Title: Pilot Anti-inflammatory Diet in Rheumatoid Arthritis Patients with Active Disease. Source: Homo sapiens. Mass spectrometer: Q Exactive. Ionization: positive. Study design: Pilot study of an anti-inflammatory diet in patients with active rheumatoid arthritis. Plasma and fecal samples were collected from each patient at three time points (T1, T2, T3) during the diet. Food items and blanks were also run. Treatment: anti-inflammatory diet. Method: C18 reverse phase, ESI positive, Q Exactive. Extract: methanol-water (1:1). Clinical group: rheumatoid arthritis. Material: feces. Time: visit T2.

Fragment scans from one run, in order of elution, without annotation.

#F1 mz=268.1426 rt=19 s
• 84.0814; 4
• 136.0621; 100
• 197.0560; 4
• 222.0016; 12
• 240.0123; 6
• 240.9277; 6
• 242.9607; 4
• 243.9614; 2
• 244.9589; 6
• 257.9773; 6
• 258.9379; 6
• 258.9702; 3
• 268.1429; 34

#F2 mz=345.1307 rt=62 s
• 54.8922; 4
• 86.0971; 8
• 106.0782; 4
• 132.0446; 8
• 136.0759; 10
• 194.0664; 4
• 259.1190; 9
• 302.1248; 12
• 345.1309; 100

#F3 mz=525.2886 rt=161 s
• 70.0658; 11
• 72.0815; 12
• 84.0815; 15
• 86.0971; 16
• 120.0810; 10
• 129.1022; 8
• 205.9863; 5
• 223.0140; 5
• 251.8992; 6
• 262.9855; 6
• 525.2891; 100

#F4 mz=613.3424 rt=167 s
• 70.0659; 17
• 72.0815; 9
• 84.0447; 8
• 86.0970; 26
• 87.0563; 9
• 102.0553; 9
• 120.0819; 9
• 129.1024; 9
• 147.0769; 11
• 221.2127; 9
• 397.9720; 8
• 613.3428; 100

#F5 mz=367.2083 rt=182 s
• 70.0659; 14
• 72.0735; 4
• 84.0815; 6
• 86.0972; 12
• 124.0761; 10
• 212.0926; 6
• 234.0023; 5
• 245.0797; 5
• 350.7603; 5
• 367.2095; 100

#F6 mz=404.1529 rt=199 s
• 70.0654; 3
• 106.8976; 3
• 123.0445; 9
• 154.0325; 16
• 175.0762; 10
• 180.0480; 19
• 194.0637; 27
• 200.1062; 4
• 204.0479; 9
• 205.0861; 10
• 220.0786; 4
• 222.0593; 4
• 232.0790; 4
• 234.0591; 8
• 235.0750; 3
• 246.0952; 9
• 264.1049; 12
• 276.1055; 100
• 344.1842; 24

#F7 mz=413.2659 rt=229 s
• 70.0660; 9
• 105.0711; 5
• 107.0863; 8
• 318.3538; 6
• 373.6647; 7
• 395.2955; 13
• 399.3226; 6
• 413.2650; 100

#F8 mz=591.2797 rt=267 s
• 118.0661; 3
• 120.0814; 3
• 124.0765; 4
• 146.0600; 24
• 164.0713; 5
• 180.1021; 49
• 180.1392; 7
• 203.0820; 16
• 208.1343; 5
• 236.1073; 2
• 265.0856; 3
• 282.1161; 2
• 299.1400; 2
• 301.1551; 40
• 301.1873; 2
• 303.1710; 17
• 343.1656; 100
• 344.1728; 3
• 349.7396; 2
• 466.2337; 5
• 467.2424; 4

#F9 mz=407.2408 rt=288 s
• 79.0553; 5
• 84.0817; 19
• 121.1023; 8
• 130.0635; 6
• 169.0480; 9
• 171.0942; 6
• 187.1499; 8
• 187.8314; 7
• 201.1643; 8
• 212.1516; 7
• 281.1371; 11
• 320.1971; 8
• 365.2170; 6
• 407.2402; 100

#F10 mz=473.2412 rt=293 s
• 80.9485; 100
• 437.2641; 17
• 473.2413; 9

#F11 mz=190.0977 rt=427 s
• 66.0350; 3
• 84.0452; 8
• 107.0610; 17
• 108.0565; 6
• 125.0713; 15
• 130.0251; 5
• 148.0869; 10
• 149.0242; 5
• 149.0718; 4
• 149.0830; 9
• 172.0875; 3
• 173.0835; 8
• 190.0965; 100

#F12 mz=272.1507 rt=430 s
• 111.0995; 5
• 230.1402; 46
• 231.1242; 18
• 272.1504; 100
